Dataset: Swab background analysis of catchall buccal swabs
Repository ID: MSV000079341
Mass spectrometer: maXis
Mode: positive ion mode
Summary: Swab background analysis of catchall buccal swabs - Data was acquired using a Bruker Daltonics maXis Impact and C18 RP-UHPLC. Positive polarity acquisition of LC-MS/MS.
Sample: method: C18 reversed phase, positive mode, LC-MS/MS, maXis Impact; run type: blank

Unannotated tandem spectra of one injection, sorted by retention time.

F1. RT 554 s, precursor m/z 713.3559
{"mz_array": [103.078,117.091,133.086,177.114,190.122,363.199,389.217,566.987,711.436,713.358], "intensity_array": [156,203,184,186,203,146,141,140,163,1000]}

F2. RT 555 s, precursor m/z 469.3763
{"mz_array": [88.018,95.088,172.097,184.892,287.174,299.061,303.226,466.535,467.374,469.375], "intensity_array": [184,169,300,234,380,197,179,262,295,1000]}

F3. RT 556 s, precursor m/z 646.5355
{"mz_array": [94.073,103.074,149.108,178.079,240.888,383.304,387.340,535.332,643.513,646.533], "intensity_array": [34,46,35,38,38,34,70,131,57,1000]}

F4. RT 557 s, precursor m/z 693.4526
{"mz_array": [103.075,124.082,211.095,227.126,437.209,505.347,506.356,691.346,691.846,693.452], "intensity_array": [65,75,108,93,110,216,70,275,178,1000]}

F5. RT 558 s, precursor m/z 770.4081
{"mz_array": [103.076,133.086,145.069,147.046,147.100,149.046,151.086,407.222,539.298,767.573], "intensity_array": [1000,193,224,243,462,275,261,195,234,299]}

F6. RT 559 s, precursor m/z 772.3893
{"mz_array": [103.075,129.073,147.103,149.042,151.083,173.100,191.130,363.191,769.563,772.389], "intensity_array": [599,149,258,114,153,165,99,118,113,1000]}

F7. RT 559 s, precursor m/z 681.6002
{"mz_array": [102.065,103.075,121.100,151.083,183.110,297.071,407.232,451.245,679.310,679.450], "intensity_array": [760,1000,760,810,820,840,890,970,750,830]}

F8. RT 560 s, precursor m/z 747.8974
{"mz_array": [103.075,146.092,147.047,147.102,151.085,173.097,177.111,191.075,225.043,299.060], "intensity_array": [1000,211,353,689,264,234,209,208,232,219]}

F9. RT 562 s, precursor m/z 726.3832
{"mz_array": [103.076,145.067,147.048,147.102,151.084,173.098,191.075,195.113,225.042,723.996], "intensity_array": [1000,263,378,731,330,217,224,235,319,216]}

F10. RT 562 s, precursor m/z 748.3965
{"mz_array": [103.075,104.080,109.075,146.093,147.102,151.085,168.111,177.110,195.111,299.066], "intensity_array": [1000,292,322,383,966,526,290,295,280,462]}

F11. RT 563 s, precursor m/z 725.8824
{"mz_array": [103.076,115.074,147.047,147.102,151.086,173.097,195.111,299.063,355.068,407.234], "intensity_array": [1000,171,257,514,274,212,223,202,292,174]}

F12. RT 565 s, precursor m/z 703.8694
{"mz_array": [103.076,133.088,145.069,147.048,147.101,151.086,221.085,249.078,299.061,355.073], "intensity_array": [1000,352,450,320,597,403,299,229,233,571]}

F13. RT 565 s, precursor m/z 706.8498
{"mz_array": [103.075,147.101,151.083,191.129,195.112,249.083,356.067,433.231,495.272,706.849], "intensity_array": [270,112,68,45,54,49,43,52,47,1000]}

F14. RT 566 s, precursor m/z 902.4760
{"mz_array": [103.075,117.091,147.101,300.059,337.180,540.291,845.757,846.098,899.942,902.475], "intensity_array": [1000,164,745,152,154,152,222,240,197,353]}

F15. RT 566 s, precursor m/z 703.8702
{"mz_array": [103.075,147.049,147.102,149.044,151.084,191.127,195.111,355.070,356.071,495.283], "intensity_array": [1000,357,631,226,289,189,208,231,203,188]}

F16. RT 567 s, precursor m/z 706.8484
{"mz_array": [103.076,147.101,149.045,151.086,195.111,210.115,225.042,355.071,407.222,706.850], "intensity_array": [214,54,66,66,76,46,51,46,39,1000]}

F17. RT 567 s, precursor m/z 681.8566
{"mz_array": [103.076,147.046,147.102,151.087,173.096,189.095,345.190,355.067,363.197,597.302], "intensity_array": [1000,240,446,287,217,236,214,305,271,299]}

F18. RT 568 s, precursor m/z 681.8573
{"mz_array": [103.076,147.048,147.102,149.044,151.085,173.099,175.060,191.072,191.127,355.072], "intensity_array": [1000,233,471,257,346,374,207,208,193,201]}

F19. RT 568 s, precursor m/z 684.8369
{"mz_array": [103.075,147.101,149.045,151.083,167.055,173.097,225.043,681.498,682.509,684.837], "intensity_array": [187,122,57,69,56,43,43,47,74,1000]}

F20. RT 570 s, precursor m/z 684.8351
{"mz_array": [103.074,133.084,147.103,151.085,239.094,451.251,477.269,681.503,682.499,684.836], "intensity_array": [205,44,69,50,43,58,42,80,97,1000]}

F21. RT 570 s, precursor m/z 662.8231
{"mz_array": [103.076,147.103,149.049,173.097,191.125,195.111,345.191,407.221,495.280,662.822], "intensity_array": [129,101,37,82,50,38,37,34,45,1000]}

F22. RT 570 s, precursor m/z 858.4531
{"mz_array": [103.076,117.090,147.051,147.102,151.085,181.066,207.083,237.080,407.231,451.257], "intensity_array": [1000,253,257,728,351,205,280,233,364,188]}

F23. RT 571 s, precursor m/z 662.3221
{"mz_array": [103.076,104.081,147.100,151.087,173.096,281.054,299.061,345.188,659.467,662.322], "intensity_array": [154,33,59,46,37,34,33,34,34,1000]}

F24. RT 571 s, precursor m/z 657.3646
{"mz_array": [103.075,104.079,147.046,147.102,173.098,191.074,225.042,299.061,355.068,389.212], "intensity_array": [1000,247,378,464,391,280,386,408,638,271]}

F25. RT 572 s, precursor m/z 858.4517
{"mz_array": [103.076,147.048,147.100,149.046,163.057,191.070,191.127,299.061,856.447,858.447], "intensity_array": [1000,292,304,146,150,159,131,145,234,171]}

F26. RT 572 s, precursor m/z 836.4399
{"mz_array": [103.075,115.077,133.068,147.051,147.102,237.071,299.059,319.172,495.286,836.451], "intensity_array": [1000,121,114,171,420,148,131,133,141,222]}

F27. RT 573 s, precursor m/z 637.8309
{"mz_array": [103.076,115.078,147.046,147.101,149.046,191.072,221.085,225.044,299.063,627.297], "intensity_array": [1000,134,190,253,160,158,171,216,173,144]}

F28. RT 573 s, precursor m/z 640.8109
{"mz_array": [103.075,147.101,149.046,151.079,167.053,237.078,389.212,625.562,626.561,640.809], "intensity_array": [151,52,53,34,46,39,34,35,37,1000]}

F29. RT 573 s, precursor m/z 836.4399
{"mz_array": [103.076,147.049,147.104,149.047,191.131,207.091,237.080,299.062,363.197,833.380], "intensity_array": [1000,191,556,170,210,231,365,309,227,170]}

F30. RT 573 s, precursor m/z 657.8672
{"mz_array": [103.076,147.048,147.101,149.045,225.047,239.097,249.077,299.062,356.074,451.255], "intensity_array": [1000,208,394,568,274,197,237,320,230,238]}

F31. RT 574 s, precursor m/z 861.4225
{"mz_array": [103.075,147.103,151.091,189.093,207.085,237.078,363.197,688.398,858.453,861.427], "intensity_array": [256,171,114,81,79,110,82,68,92,1000]}

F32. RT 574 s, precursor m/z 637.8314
{"mz_array": [103.076,147.048,147.068,147.102,149.045,167.055,237.080,299.059,355.072,433.236], "intensity_array": [1000,313,224,393,395,255,229,232,241,244]}

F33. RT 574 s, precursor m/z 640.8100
{"mz_array": [103.075,147.101,149.046,361.317,363.200,597.234,623.549,625.569,627.304,640.808], "intensity_array": [91,48,51,37,53,38,35,43,38,1000]}

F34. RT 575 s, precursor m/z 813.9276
{"mz_array": [103.075,104.077,147.051,147.102,207.087,225.042,237.077,281.052,299.060,812.427], "intensity_array": [1000,123,118,331,159,152,236,136,229,223]}

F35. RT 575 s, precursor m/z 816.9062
{"mz_array": [103.076,147.103,210.113,299.054,319.168,363.198,407.227,814.427,814.926,816.906], "intensity_array": [275,195,37,44,51,55,57,84,36,1000]}

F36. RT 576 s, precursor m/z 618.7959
{"mz_array": [103.075,331.951,393.970,413.976,415.971,455.985,477.990,540.004,558.014,618.796], "intensity_array": [147,128,230,97,110,98,180,813,216,1000]}

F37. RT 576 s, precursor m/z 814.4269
{"mz_array": [103.076,147.047,147.101,191.074,211.047,275.144,281.048,299.062,407.222,812.418], "intensity_array": [1000,192,403,232,200,312,214,197,227,227]}

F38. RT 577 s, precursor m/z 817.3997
{"mz_array": [103.074,133.080,147.047,147.102,237.077,281.052,359.022,363.193,814.415,817.404], "intensity_array": [180,47,50,109,61,45,67,58,44,1000]}

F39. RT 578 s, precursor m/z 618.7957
{"mz_array": [331.954,393.971,413.977,415.972,455.988,475.990,477.988,540.005,558.015,618.797], "intensity_array": [142,193,115,166,164,171,329,1000,226,998]}

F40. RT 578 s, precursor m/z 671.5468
{"mz_array": [180.884,239.093,457.129,650.579,651.574,652.579,668.426,669.529,669.664,671.546], "intensity_array": [20,20,20,23,22,29,19,43,51,1000]}

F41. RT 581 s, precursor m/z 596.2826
{"mz_array": [103.076,147.064,147.102,149.045,239.089,268.111,523.204,593.499,594.498,596.283], "intensity_array": [170,92,38,81,41,47,45,94,141,1000]}

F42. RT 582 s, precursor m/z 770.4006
{"mz_array": [103.075,117.090,147.101,149.045,177.035,207.085,225.043,237.078,363.203,729.300], "intensity_array": [1000,152,423,158,154,206,217,265,200,154]}

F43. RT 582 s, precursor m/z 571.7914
{"mz_array": [103.076,149.047,167.057,207.087,221.084,237.079,239.099,249.086,275.142,553.280], "intensity_array": [483,1000,305,268,432,298,256,280,363,312]}

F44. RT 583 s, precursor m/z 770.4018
{"mz_array": [103.076,129.072,147.056,147.103,151.087,207.082,231.118,237.082,275.147,363.200], "intensity_array": [1000,160,125,283,130,128,156,151,299,151]}

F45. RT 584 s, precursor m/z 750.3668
{"mz_array": [103.076,146.093,147.051,147.104,148.103,207.038,275.145,309.286,363.201,750.364], "intensity_array": [247,52,59,112,54,66,68,70,62,1000]}

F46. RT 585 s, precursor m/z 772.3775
{"mz_array": [102.070,103.075,133.083,147.101,172.100,275.137,301.167,311.097,407.221,772.374], "intensity_array": [75,229,67,203,73,78,65,73,88,1000]}

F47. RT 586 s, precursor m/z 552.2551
{"mz_array": [103.077,149.042,239.094,254.097,319.171,479.190,480.196,550.414,550.624,552.254], "intensity_array": [92,86,67,66,74,65,68,72,121,1000]}

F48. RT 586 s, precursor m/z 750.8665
{"mz_array": [103.075,115.074,133.086,146.097,147.103,151.089,221.087,237.078,694.349,750.861], "intensity_array": [241,73,69,88,88,65,76,137,70,1000]}

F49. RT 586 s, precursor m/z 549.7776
{"mz_array": [101.070,103.076,147.101,149.044,167.060,231.122,275.146,319.174,355.066,548.047], "intensity_array": [333,545,428,1000,446,580,338,303,333,398]}

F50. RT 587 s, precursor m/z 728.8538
{"mz_array": [101.045,101.077,103.076,133.080,151.083,207.087,255.231,268.127,300.067,728.852], "intensity_array": [65,62,121,70,73,66,81,66,81,1000]}

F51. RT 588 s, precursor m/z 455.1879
{"mz_array": [87.043,109.099,172.042,182.086,186.114,193.103,207.029,287.129,409.326,455.188], "intensity_array": [38,60,38,39,40,39,38,43,50,1000]}

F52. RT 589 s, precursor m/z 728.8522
{"mz_array": [90.065,103.075,124.078,167.056,190.118,207.091,256.235,309.276,407.224,728.854], "intensity_array": [51,102,54,63,71,44,54,56,51,1000]}

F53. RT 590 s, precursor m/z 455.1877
{"mz_array": [86.061,107.090,124.087,144.108,152.079,172.097,190.087,264.118,283.258,455.188], "intensity_array": [47,49,46,50,45,102,59,53,48,1000]}

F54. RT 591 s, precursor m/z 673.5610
{"mz_array": [103.076,225.042,231.121,495.271,635.582,670.327,671.287,671.546,671.788,673.562], "intensity_array": [55,29,34,38,27,40,115,170,31,1000]}

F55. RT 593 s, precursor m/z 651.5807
{"mz_array": [123.091,261.191,275.214,387.337,388.340,389.351,633.567,649.566,649.977,651.576], "intensity_array": [442,128,107,1000,367,106,139,265,330,914]}

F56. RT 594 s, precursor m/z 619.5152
{"mz_array": [331.956,393.970,413.977,415.970,455.986,475.992,477.989,540.005,558.015,619.515], "intensity_array": [110,241,182,192,179,272,346,1000,350,991]}

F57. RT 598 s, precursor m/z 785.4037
{"mz_array": [103.076,147.047,147.104,151.084,170.149,191.069,195.113,283.051,685.321,785.400], "intensity_array": [1000,559,379,744,248,313,410,271,245,299]}

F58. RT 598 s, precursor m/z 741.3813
{"mz_array": [103.075,147.044,147.102,149.041,151.087,167.056,313.158,738.023,738.702,739.364], "intensity_array": [1000,462,440,500,675,481,457,452,395,663]}

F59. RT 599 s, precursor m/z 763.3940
{"mz_array": [103.075,147.102,151.085,173.098,195.112,210.113,225.047,239.094,249.077,407.222], "intensity_array": [1000,538,372,242,188,234,211,223,232,197]}

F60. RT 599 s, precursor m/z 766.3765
{"mz_array": [103.076,104.078,129.071,147.104,151.085,355.068,363.199,541.120,764.019,766.374], "intensity_array": [319,74,74,138,102,90,70,70,86,1000]}

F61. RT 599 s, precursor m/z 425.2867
{"mz_array": [87.049,93.073,136.122,184.884,247.028,255.102,264.154,275.054,423.203,425.286], "intensity_array": [73,84,71,73,73,87,75,80,73,1000]}

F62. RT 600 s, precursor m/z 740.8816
{"mz_array": [103.076,133.087,147.046,147.102,151.086,237.080,239.095,715.368,738.030,739.365], "intensity_array": [1000,325,330,537,435,248,329,220,221,226]}

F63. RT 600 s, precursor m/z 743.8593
{"mz_array": [103.077,147.104,149.045,151.086,191.126,195.111,221.088,239.093,641.345,743.860], "intensity_array": [155,64,78,106,72,87,84,66,71,1000]}

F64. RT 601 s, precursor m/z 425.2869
{"mz_array": [109.100,134.111,166.097,172.096,173.100,186.120,280.159,283.162,423.283,425.286], "intensity_array": [74,67,76,204,130,76,65,74,69,1000]}

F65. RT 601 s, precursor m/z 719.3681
{"mz_array": [103.076,147.048,147.102,149.045,173.096,191.081,299.060,309.278,319.174,355.069], "intensity_array": [1000,384,609,458,321,286,398,273,350,295]}

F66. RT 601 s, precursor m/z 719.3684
{"mz_array": [103.076,133.084,147.065,147.103,149.044,151.086,221.084,225.042,239.094,249.080], "intensity_array": [1000,237,241,492,316,611,344,386,265,239]}

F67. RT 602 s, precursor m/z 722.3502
{"mz_array": [103.075,144.078,151.085,173.098,239.101,240.091,281.247,309.284,359.033,722.347], "intensity_array": [270,62,74,77,65,55,66,109,65,1000]}

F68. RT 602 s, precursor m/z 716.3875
{"mz_array": [103.075,147.046,147.102,189.096,207.094,210.110,225.045,237.078,299.067,355.067], "intensity_array": [1000,364,721,233,230,237,329,231,352,251]}

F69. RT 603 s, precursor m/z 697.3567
{"mz_array": [103.075,115.080,147.101,151.088,173.099,225.041,237.082,239.097,389.214,407.223], "intensity_array": [1000,507,600,406,484,398,463,335,354,364]}

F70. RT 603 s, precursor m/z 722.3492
{"mz_array": [89.060,103.076,147.101,151.084,195.119,225.046,239.096,281.250,671.332,722.346], "intensity_array": [62,316,123,93,82,73,64,69,64,1000]}

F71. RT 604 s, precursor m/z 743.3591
{"mz_array": [103.077,146.094,147.102,151.090,221.083,239.096,241.090,539.307,741.375,743.358], "intensity_array": [208,91,120,111,111,165,136,111,84,1000]}

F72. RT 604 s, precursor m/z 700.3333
{"mz_array": [103.077,147.047,147.104,149.046,151.083,237.083,309.278,363.198,433.244,700.334], "intensity_array": [151,57,61,53,58,53,48,46,44,1000]}

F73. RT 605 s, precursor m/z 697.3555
{"mz_array": [103.076,147.102,149.044,151.087,167.058,191.128,225.045,309.278,355.071,451.260], "intensity_array": [1000,671,666,634,550,325,438,270,264,282]}

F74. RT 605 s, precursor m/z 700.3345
{"mz_array": [103.075,147.104,221.085,239.096,309.277,363.204,407.228,408.227,495.275,700.335], "intensity_array": [160,67,114,72,130,157,63,61,71,1000]}

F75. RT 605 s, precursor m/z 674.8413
{"mz_array": [103.076,104.079,149.045,167.055,207.036,221.086,225.043,226.048,389.211,671.290], "intensity_array": [1000,490,639,548,668,747,813,527,469,589]}

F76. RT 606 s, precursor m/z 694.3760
{"mz_array": [103.075,147.048,151.085,167.056,221.082,225.044,237.083,239.093,319.171,692.472], "intensity_array": [680,304,294,312,448,277,475,299,265,1000]}

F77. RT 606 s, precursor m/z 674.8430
{"mz_array": [103.076,147.047,149.045,151.083,189.096,207.030,221.085,225.043,239.097,672.284], "intensity_array": [1000,352,574,286,252,273,462,354,500,243]}

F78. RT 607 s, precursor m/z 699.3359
{"mz_array": [103.076,129.070,147.102,149.046,221.084,225.041,226.046,239.095,309.278,699.333], "intensity_array": [146,37,56,39,63,50,37,46,53,1000]}

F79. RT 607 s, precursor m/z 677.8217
{"mz_array": [103.076,147.101,149.044,151.085,225.043,239.094,249.083,309.283,359.028,677.821], "intensity_array": [128,59,60,56,74,57,59,66,56,1000]}

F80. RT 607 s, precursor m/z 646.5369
{"mz_array": [86.096,107.087,249.076,255.231,435.315,579.504,643.454,644.372,644.433,646.535], "intensity_array": [48,61,47,70,43,44,51,43,70,1000]}

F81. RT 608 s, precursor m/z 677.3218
{"mz_array": [103.075,147.104,149.047,167.057,173.098,221.089,239.096,345.188,671.332,677.321], "intensity_array": [95,57,64,38,36,64,87,38,37,1000]}

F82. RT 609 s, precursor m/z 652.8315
{"mz_array": [103.076,104.078,147.101,149.046,221.084,223.082,225.048,239.098,355.071,583.281], "intensity_array": [1000,286,408,468,301,291,545,322,322,470]}

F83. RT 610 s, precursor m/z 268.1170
{"mz_array": [87.046,98.984,101.060,114.088,121.079,145.077,172.097,181.072,186.113,203.079], "intensity_array": [247,159,1000,106,114,120,227,106,396,122]}

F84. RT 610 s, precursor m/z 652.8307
{"mz_array": [103.076,147.102,149.046,207.083,221.089,225.045,237.079,239.099,240.100,363.195], "intensity_array": [1000,546,615,270,454,297,375,264,266,276]}

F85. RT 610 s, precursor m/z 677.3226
{"mz_array": [103.076,129.073,149.048,225.042,239.098,282.250,299.066,309.281,674.577,677.319], "intensity_array": [304,129,111,151,131,115,119,168,134,1000]}

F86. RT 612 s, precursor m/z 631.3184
{"mz_array": [103.077,149.046,150.045,167.056,207.035,239.098,299.063,319.172,627.315,628.369], "intensity_array": [1000,269,317,358,277,371,302,327,218,234]}

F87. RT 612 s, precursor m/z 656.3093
{"mz_array": [87.044,103.076,149.048,150.047,191.079,225.041,239.096,285.006,319.173,656.309], "intensity_array": [76,149,93,111,90,82,203,98,105,1000]}

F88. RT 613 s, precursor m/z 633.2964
{"mz_array": [103.077,147.068,147.101,149.047,167.058,221.088,223.082,239.095,599.220,633.295], "intensity_array": [99,57,62,109,46,48,55,95,50,1000]}

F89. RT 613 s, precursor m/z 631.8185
{"mz_array": [103.024,103.076,147.068,147.104,149.046,221.084,239.095,240.107,553.283,627.309], "intensity_array": [468,956,589,625,1000,827,657,411,431,411]}

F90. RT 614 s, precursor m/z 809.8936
{"mz_array": [103.076,147.051,147.107,225.041,237.077,297.046,299.066,702.320,807.969,809.893], "intensity_array": [292,170,105,118,148,81,86,77,91,1000]}

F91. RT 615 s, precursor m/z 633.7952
{"mz_array": [55.001,103.076,147.067,191.126,211.095,221.094,237.079,319.174,365.220,633.796], "intensity_array": [61,135,135,75,67,74,146,67,79,1000]}

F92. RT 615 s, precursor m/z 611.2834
{"mz_array": [103.078,225.045,238.083,239.093,240.100,241.088,246.126,275.150,525.192,611.281], "intensity_array": [171,77,95,79,81,79,71,95,71,1000]}

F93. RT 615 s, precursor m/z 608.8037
{"mz_array": [103.075,147.069,149.044,191.057,209.026,221.092,239.098,240.098,363.204,583.266], "intensity_array": [1000,537,985,559,801,897,691,544,765,581]}

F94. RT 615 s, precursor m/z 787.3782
{"mz_array": [103.077,133.075,147.103,153.112,237.074,249.081,311.096,319.176,670.991,787.379], "intensity_array": [250,51,55,49,54,49,64,74,53,1000]}

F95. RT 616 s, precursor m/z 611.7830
{"mz_array": [103.078,147.103,149.082,167.085,221.092,240.095,317.153,319.175,583.264,611.782], "intensity_array": [118,125,111,110,229,110,120,138,115,1000]}

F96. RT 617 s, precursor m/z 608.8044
{"mz_array": [103.079,147.104,148.069,167.057,225.048,239.097,363.206,504.317,553.286,569.235], "intensity_array": [727,797,1000,641,641,609,531,539,609,562]}

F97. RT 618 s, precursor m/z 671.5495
{"mz_array": [87.042,95.082,102.069,123.098,387.179,625.311,651.570,669.409,670.007,671.551], "intensity_array": [85,101,81,84,92,104,88,115,75,1000]}

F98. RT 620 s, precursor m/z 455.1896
{"mz_array": [136.090,152.083,172.113,211.098,224.059,275.197,319.242,410.254,453.390,455.192], "intensity_array": [51,41,46,41,47,41,43,43,51,1000]}

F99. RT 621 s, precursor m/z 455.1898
{"mz_array": [93.075,109.061,198.181,216.148,408.323,417.343,427.284,452.196,453.397,455.190], "intensity_array": [57,43,40,51,52,39,41,54,117,1000]}

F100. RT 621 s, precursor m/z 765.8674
{"mz_array": [133.086,147.046,147.101,237.079,309.283,357.153,363.195,583.293,763.365,765.864], "intensity_array": [101,121,135,147,116,93,110,101,134,1000]}
